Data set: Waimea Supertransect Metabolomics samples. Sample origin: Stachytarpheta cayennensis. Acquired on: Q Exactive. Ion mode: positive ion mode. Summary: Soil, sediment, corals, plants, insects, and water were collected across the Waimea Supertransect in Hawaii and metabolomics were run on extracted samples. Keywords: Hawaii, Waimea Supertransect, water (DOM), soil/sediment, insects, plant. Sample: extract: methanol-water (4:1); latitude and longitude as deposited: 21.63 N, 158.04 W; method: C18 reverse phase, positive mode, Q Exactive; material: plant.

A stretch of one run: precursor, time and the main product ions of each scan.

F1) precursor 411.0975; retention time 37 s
- 275.0608[100]
- 245.0503[61]
- 263.0608[40]
- 305.0712[39]
- 155.0188[37]
- 249.0450[24]
- 411.0974[23]
- 221.0504[18]
- 185.0295[11]
- 173.0293[9]
- 143.0188[7]
- 365.0936[7]
- 239.0612[7]
- 203.0396[5]

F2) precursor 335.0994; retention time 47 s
- 335.0947[100]
- 200.9747[21]
- 143.0014[17]
- 173.0422[13]
- 248.9916[12]
- 161.0124[12]
- 205.0020[12]
- 158.9638[11]
- 124.9909[9]
- 84.9601[6]
- 98.9758[6]
- 289.0901[5]
- 223.0132[5]
- 116.9863[4]
- 186.9926[4]
- 236.9985[4]
- 158.9967[4]
- 178.9924[3]
- 267.0016[3]
- 185.0422[3]
- 230.9820[3]
- 177.0072[3]
- 317.0846[3]
- 174.9912[2]
- 157.0111[2]
- 316.9852[2]
- 140.9864[2]
- 115.0069[1]

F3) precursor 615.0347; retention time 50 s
- 143.0015[100]
- 205.0018[99]
- 404.9972[91]
- 248.9915[88]
- 124.9911[74]
- 423.0078[69]
- 186.9913[69]
- 161.0119[48]
- 223.0123[37]
- 98.9757[36]
- 267.0020[32]
- 317.0174[26]
- 84.9602[24]
- 168.9806[15]
- 116.9861[15]
- 211.0276[14]
- 361.0070[14]
- 230.9810[13]
- 255.0172[13]
- 299.0066[12]
- 342.9973[12]
- 386.9857[11]
- 318.9968[10]
- 158.9963[10]
- 144.9807[9]
- 229.0380[9]
- 145.0171[8]
- 115.0069[7]

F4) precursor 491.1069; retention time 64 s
- 307.0486[100]
- 445.1024[58]
- 219.0177[54]
- 325.0589[48]
- 265.0385[36]
- 98.9757[34]
- 367.0704[23]
- 237.0283[16]
- 283.0498[16]
- 491.1062[16]
- 309.0641[16]
- 116.9861[11]
- 268.0251[11]
- 158.9966[10]
- 299.0437[10]
- 289.1248[10]
- 201.0068[9]
- 427.0911[9]
- 110.9756[9]
- 365.2794[8]
- 281.0339[8]
- 267.0537[8]
- 287.1101[8]
- 260.0198[7]
- 301.0579[6]
- 285.0638[6]
- 328.1872[6]
- 133.0487[6]

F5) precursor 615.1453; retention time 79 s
- 249.0279[100]
- 307.0327[70]
- 132.9808[39]
- 208.9966[37]
- 150.9912[35]
- 190.9862[34]
- 231.0172[32]
- 423.0825[29]
- 129.0223[26]
- 147.0328[21]
- 114.9704[21]
- 205.0381[14]
- 347.0662[12]
- 267.0390[11]
- 187.0270[9]
- 306.9984[9]
- 325.0432[7]
- 143.0015[7]
- 365.0774[6]
- 191.0233[5]
- 248.9904[4]

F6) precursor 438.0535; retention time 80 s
- 220.0025[100]
- 319.9826[68]
- 90.9481[47]
- 219.9673[43]
- 290.0446[35]
- 202.9998[35]
- 194.0236[30]
- 319.9457[30]
- 245.9818[27]
- 247.9972[25]
- 321.9986[25]
- 259.9972[24]
- 286.0135[23]
- 246.9900[23]
- 159.0102[22]
- 130.9789[21]
- 161.9612[21]
- 173.9973[21]
- 131.9505[19]
- 149.9611[19]
- 176.0131[18]
- 228.0443[18]
- 145.9661[16]
- 132.9582[16]
- 204.0078[16]
- 217.9875[15]
- 105.9351[15]
- 89.9405[15]

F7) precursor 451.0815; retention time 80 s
- 259.0162[100]
- 197.0160[36]
- 161.0185[22]
- 269.0938[13]
- 237.0342[12]
- 215.0526[11]
- 120.9873[7]
- 154.9690[6]
- 187.0315[6]
- 201.0110[6]

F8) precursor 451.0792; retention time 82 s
- 259.0164[100]
- 197.0160[35]
- 161.0184[23]
- 237.0344[12]
- 154.9691[10]
- 259.0480[9]
- 215.0524[9]
- 277.0583[9]
- 269.0934[9]
- 120.9873[8]
- 201.0106[7]
- 197.0464[6]
- 187.0322[6]
- 241.0372[6]
- 98.9757[6]

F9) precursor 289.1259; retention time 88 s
- 289.1255[100]
- 90.9772[61]
- 220.9343[26]
- 237.9080[25]
- 219.8977[9]
- 265.9035[7]
- 84.9600[6]
- 255.9186[4]
- 220.9051[3]
- 99.0713[3]
- 157.8265[3]
- 131.8570[2]

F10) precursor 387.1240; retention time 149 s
- 193.0495[100]
- 207.0651[41]
- 165.0546[35]
- 147.0440[15]
- 189.0545[14]
- 175.0388[10]
- 211.0599[8]
- 225.0754[7]
- 137.0596[7]
- 179.0700[6]
- 119.0492[5]
- 109.0651[5]
- 203.0518[4]

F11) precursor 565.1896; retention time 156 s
- 565.1896[100]
- 445.1325[24]
- 403.1349[16]
- 219.0632[12]
- 205.0468[7]
- 389.1759[4]
- 293.2385[4]
- 309.1973[4]
- 456.0888[4]

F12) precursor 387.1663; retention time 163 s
- 387.1625[100]
- 369.1521[29]
- 193.0495[16]
- 207.0654[10]
- 165.0545[7]
- 203.0521[3]
- 225.0758[2]
- 175.0394[2]
- 85.0291[2]
- 147.0440[2]
- 137.0599[2]
- 315.1057[2]
- 179.0705[2]
- 225.1102[2]
- 109.0652[1]
- 127.0389[1]

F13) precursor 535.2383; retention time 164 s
- 535.2362[100]
- 363.0892[20]
- 357.1881[15]
- 191.0703[9]
- 365.1056[8]
- 195.0654[6]
- 192.0732[4]
- 177.0544[4]
- 203.0533[3]
- 193.0767[3]
- 355.1736[2]
- 159.0446[2]
- 196.0690[2]
- 373.1837[2]
- 197.0705[2]
- 178.0589[2]
- 160.0475[2]
- 179.0602[1]
- 149.0600[1]
- 211.0870[1]
- 209.0830[1]
- 269.7936[1]
- 96.8861[1]

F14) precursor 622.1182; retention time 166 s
- 209.0807[100]
- 410.0289[45]
- 275.9926[41]
- 307.9980[34]
- 277.0002[33]
- 177.0545[22]
- 191.0696[16]
- 263.9716[15]
- 195.0652[14]
- 235.9769[11]
- 378.0257[10]
- 396.0345[9]
- 185.9616[7]
- 149.0600[7]
- 322.0141[6]
- 311.9915[6]
- 503.0819[6]
- 233.9817[6]
- 266.9953[6]
- 209.9610[5]
- 321.0062[5]
- 340.0251[5]
- 442.0532[5]
- 334.0128[4]
- 392.0165[4]
- 135.0439[4]

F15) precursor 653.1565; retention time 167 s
- 261.0277[100]
- 279.0380[73]
- 219.0175[62]
- 411.1977[56]
- 321.0497[54]
- 158.9962[49]
- 607.1517[43]
- 469.1009[36]
- 185.0121[26]
- 237.0280[25]
- 201.0074[21]
- 385.0809[18]
- 98.9760[16]
- 182.9965[11]
- 363.0599[11]
- 265.0386[10]
- 243.0180[10]
- 170.9966[9]
- 511.1141[8]
- 349.0588[8]
- 177.0061[8]
- 479.0852[8]
- 345.0479[7]
- 251.0233[7]
- 451.0879[7]
- 275.0229[7]
- 116.1030[6]
- 437.0803[6]

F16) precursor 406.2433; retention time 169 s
- 209.0808[100]
- 177.0545[31]
- 195.0651[22]
- 149.0597[13]
- 191.0704[5]

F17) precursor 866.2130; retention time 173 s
- 209.0807[100]
- 410.0292[66]
- 307.9972[63]
- 263.9716[31]
- 191.0700[28]
- 177.0548[16]
- 322.0131[15]
- 520.0881[14]
- 340.0235[13]
- 294.0033[12]
- 195.0657[11]
- 442.0546[10]
- 275.9910[10]
- 235.9765[8]
- 280.0030[8]
- 304.0013[8]
- 321.0055[8]
- 298.0117[8]
- 312.0291[8]
- 299.0221[6]
- 268.0031[6]
- 135.0437[6]
- 266.9944[6]
- 281.0128[5]
- 358.0329[5]
- 248.9842[5]
- 294.9904[5]
- 276.9775[5]

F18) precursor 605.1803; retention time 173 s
- 605.1830[100]
- 429.1360[31]
- 217.0471[23]
- 361.0889[20]
- 173.0576[3]
- 259.0579[2]
- 205.0477[2]
- 249.0724[2]
- 345.0949[2]
- 289.0689[2]
- 163.0757[2]
- 209.0820[1]
- 185.0415[1]

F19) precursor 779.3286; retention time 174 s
- 373.1831[100]
- 301.1255[18]
- 429.1363[13]

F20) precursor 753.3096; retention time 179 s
- 365.1201[100]
- 366.1240[64]
- 367.1284[59]
- 409.1828[9]
- 347.1248[5]
- 169.1218[5]
- 748.4138[5]
- 189.0035[4]
- 111.0098[4]

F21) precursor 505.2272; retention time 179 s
- 505.2252[100]
- 461.1987[17]
- 195.0651[16]
- 487.2144[12]
- 163.0752[5]
- 177.0539[2]
- 133.0650[1]
- 259.0792[1]
- 299.1470[1]
- 443.1875[1]
- 363.0891[1]
- 343.1720[1]
- 190.0504[1]
- 166.0868[1]

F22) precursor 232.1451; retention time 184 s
- 201.1272[100]
- 232.1457[34]
- 214.1310[14]
- 187.1115[8]
- 158.9966[5]
- 173.1325[5]
- 98.9756[4]

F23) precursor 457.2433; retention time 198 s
- 457.2422[100]
- 203.0524[28]
- 277.1772[26]
- 231.0628[11]
- 279.1929[10]
- 209.1540[4]
- 199.0368[4]
- 191.1430[4]
- 207.1354[2]
- 85.0289[2]
- 249.0739[2]
- 295.1873[2]
- 201.0378[1]
- 97.0287[1]
- 127.0395[1]
- 145.0490[1]
- 93.0705[1]

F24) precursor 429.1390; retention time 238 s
- 429.1364[100]
- 217.0471[14]
- 397.1277[14]
- 249.0735[5]
- 267.0833[2]
- 367.1151[2]
- 231.0630[2]
- 189.0542[1]
- 203.0533[1]
- 327.1224[1]
- 185.0419[1]
- 191.0701[1]
- 383.1101[1]
- 159.0444[1]
- 95.0861[1]
- 365.1007[1]
- 259.0963[1]
- 319.0944[1]
- 175.0394[1]
- 93.0703[1]

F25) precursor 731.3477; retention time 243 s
- 641.3140[100]
- 731.3444[34]
- 469.2039[18]
- 413.1778[15]
- 271.0605[5]
- 109.1015[5]
- 85.0290[4]

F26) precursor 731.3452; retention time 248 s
- 641.3140[100]
- 731.3452[40]
- 469.2028[15]
- 413.1777[14]

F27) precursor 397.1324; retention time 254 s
- 191.0702[100]
- 159.0441[42]
- 189.0546[22]
- 190.0624[13]
- 223.0940[10]
- 365.1020[9]
- 215.0524[7]
- 131.0492[5]
- 175.0390[5]

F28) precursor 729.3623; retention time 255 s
- 729.3607[100]
- 639.3014[19]
- 501.2333[17]
- 163.0764[17]
- 469.2048[17]
- 657.3107[15]
- 485.2005[10]
- 109.1018[8]
- 85.0292[8]
- 164.0809[7]
- 413.1787[7]
- 97.0292[6]
- 107.0867[6]
- 109.0656[5]
- 91.0552[5]

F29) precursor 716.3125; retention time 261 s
- 163.0752[100]
- 253.1432[17]
- 165.0908[11]
- 235.1329[11]
- 217.1213[9]
- 107.0863[8]
- 95.0863[8]
- 135.0811[8]
- 327.1442[7]
- 249.0804[7]
- 123.1176[6]
- 81.0707[5]
- 127.0397[5]
- 309.1328[5]
- 181.0870[4]
- 91.0549[4]

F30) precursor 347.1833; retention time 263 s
- 250.1173[100]
- 347.1826[38]
- 221.1146[27]
- 249.1094[9]
- 166.0964[6]

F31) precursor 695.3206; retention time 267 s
- 695.3189[100]
- 469.2037[18]
- 467.1862[17]
- 309.1234[4]
- 163.0748[4]
- 451.2014[4]
- 137.8352[3]
- 278.0900[3]
- 197.1773[3]
- 81.0337[3]

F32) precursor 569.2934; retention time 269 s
- 479.2613[100]
- 251.1251[14]
- 569.2921[13]
- 307.1510[9]
- 195.0987[6]

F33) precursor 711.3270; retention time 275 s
- 639.3000[100]
- 467.1898[45]
- 413.1798[37]
- 451.1954[32]
- 213.1283[23]
- 395.7907[20]
- 109.1020[19]
- 97.0292[17]
- 593.7830[17]
- 112.9516[16]
- 80.0178[13]

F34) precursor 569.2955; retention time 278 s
- 479.2612[100]
- 251.1254[16]
- 307.1504[11]
- 569.2921[9]
- 195.0989[7]
- 169.0130[7]
- 109.1014[5]

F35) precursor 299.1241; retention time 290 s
- 299.1229[100]
- 202.0599[65]
- 271.1302[58]
- 255.1330[55]
- 174.0655[6]
- 197.7647[4]
- 259.0991[4]
- 162.0165[4]
- 109.0649[3]
- 146.8926[3]

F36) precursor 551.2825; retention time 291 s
- 551.2828[100]
- 479.2600[15]
- 251.1253[12]
- 307.1516[10]
- 249.1095[6]
- 267.1203[6]
- 449.2527[5]
- 323.1442[5]
- 366.1674[4]
- 309.1000[4]
- 309.1305[4]
- 309.0676[4]
- 218.9595[3]
- 493.2708[3]
- 223.1313[3]

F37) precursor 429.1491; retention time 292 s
- 191.0701[100]
- 221.0801[37]
- 189.0544[33]
- 190.0622[32]
- 159.0440[29]
- 397.1280[28]
- 365.1021[24]
- 217.0466[15]
- 175.0386[8]
- 193.0855[7]
- 161.0601[6]
- 207.0654[5]
- 309.1122[5]
- 347.0904[5]
- 319.0976[5]
- 131.0484[4]

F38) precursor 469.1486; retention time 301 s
- 229.0469[100]
- 437.1201[34]
- 197.0212[27]
- 405.0951[19]
- 373.0708[19]
- 245.0779[19]
- 231.0630[18]
- 198.0295[12]
- 451.1372[11]
- 199.0374[11]
- 469.1440[8]
- 134.9819[6]
- 391.1176[6]
- 377.0974[5]
- 380.6563[5]
- 394.9506[5]
- 123.9900[4]
- 276.0738[4]

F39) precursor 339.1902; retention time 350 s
- 339.1906[100]
- 321.1794[14]
- 309.1230[12]
- 269.1118[9]
- 319.3804[7]
- 193.8858[7]
- 309.0871[7]
- 147.0125[6]
- 307.1100[6]
- 336.1939[6]
- 165.9010[6]
- 313.9175[5]

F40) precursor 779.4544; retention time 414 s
- 779.4532[100]
- 501.2298[28]
- 519.2938[16]
- 309.1085[9]
- 97.0287[8]
- 216.9049[7]
- 653.0668[6]
- 189.0195[6]
- 541.8163[6]
- 100.0206[5]

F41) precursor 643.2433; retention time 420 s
- 583.2184[100]
- 643.2467[80]
- 555.2237[32]
- 496.1697[14]
- 441.1938[13]
- 467.1699[8]
- 615.2458[7]
- 469.1895[7]
- 468.1786[6]
- 481.1529[5]
- 583.3118[5]
- 309.1209[4]

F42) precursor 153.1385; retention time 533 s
- 153.1385[100]
- 89.0024[15]
- 117.9597[8]
- 112.0182[7]
- 101.0118[4]
- 98.0077[3]
- 135.9702[3]
- 79.9971[2]
- 140.9754[2]
- 100.0140[1]
- 118.9675[1]
- 88.0049[1]
- 112.0873[1]
- 92.0064[1]

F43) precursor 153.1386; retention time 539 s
- 153.1386[100]
- 89.0025[13]
- 112.0182[6]
- 117.9597[6]
- 98.0077[3]
- 135.9700[3]
- 101.0119[3]
- 140.9756[2]
- 112.0872[1]
- 79.9972[1]
- 100.0141[1]
- 118.9675[1]
- 115.9647[1]
- 110.0716[1]

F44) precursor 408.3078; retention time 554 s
- 250.1776[100]
- 81.0191[94]
- 94.0269[41]
- 221.1743[26]
- 164.1048[21]
- 178.1205[20]
- 206.1515[16]
- 266.1730[16]
- 150.0893[15]
- 192.1359[15]
- 136.0733[11]
- 108.0425[11]
- 236.1622[8]
- 220.1667[8]
- 122.0574[7]
- 309.1285[6]
- 248.1617[6]
- 95.0346[5]
- 404.1483[4]

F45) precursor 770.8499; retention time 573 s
- 226.9512[100]
- 158.9639[57]
- 90.9771[45]
- 362.9263[15]
- 430.9119[8]
- 226.9288[5]

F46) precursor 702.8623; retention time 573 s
- 226.9513[100]
- 158.9640[62]
- 90.9771[46]
- 362.9254[15]

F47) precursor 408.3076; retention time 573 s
- 250.1770[100]
- 81.0191[86]
- 94.0267[37]
- 221.1749[21]
- 266.1726[17]
- 150.0891[16]
- 164.1048[16]
- 192.1363[15]
- 206.1514[11]
- 178.1204[11]
- 136.0738[11]
- 322.1382[7]
- 191.0829[6]

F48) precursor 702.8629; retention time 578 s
- 226.9514[100]
- 158.9640[60]
- 90.9771[44]
- 362.9259[16]
- 294.9378[4]

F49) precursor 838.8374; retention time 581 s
- 226.9513[100]
- 158.9641[53]
- 90.9771[38]
- 362.9261[18]
- 430.9128[10]

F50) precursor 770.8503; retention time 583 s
- 226.9514[100]
- 158.9641[56]
- 90.9772[41]
- 362.9260[18]
- 430.9150[5]

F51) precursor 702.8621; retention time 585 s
- 226.9512[100]
- 158.9639[58]
- 90.9771[42]
- 362.9259[15]
- 430.9137[4]
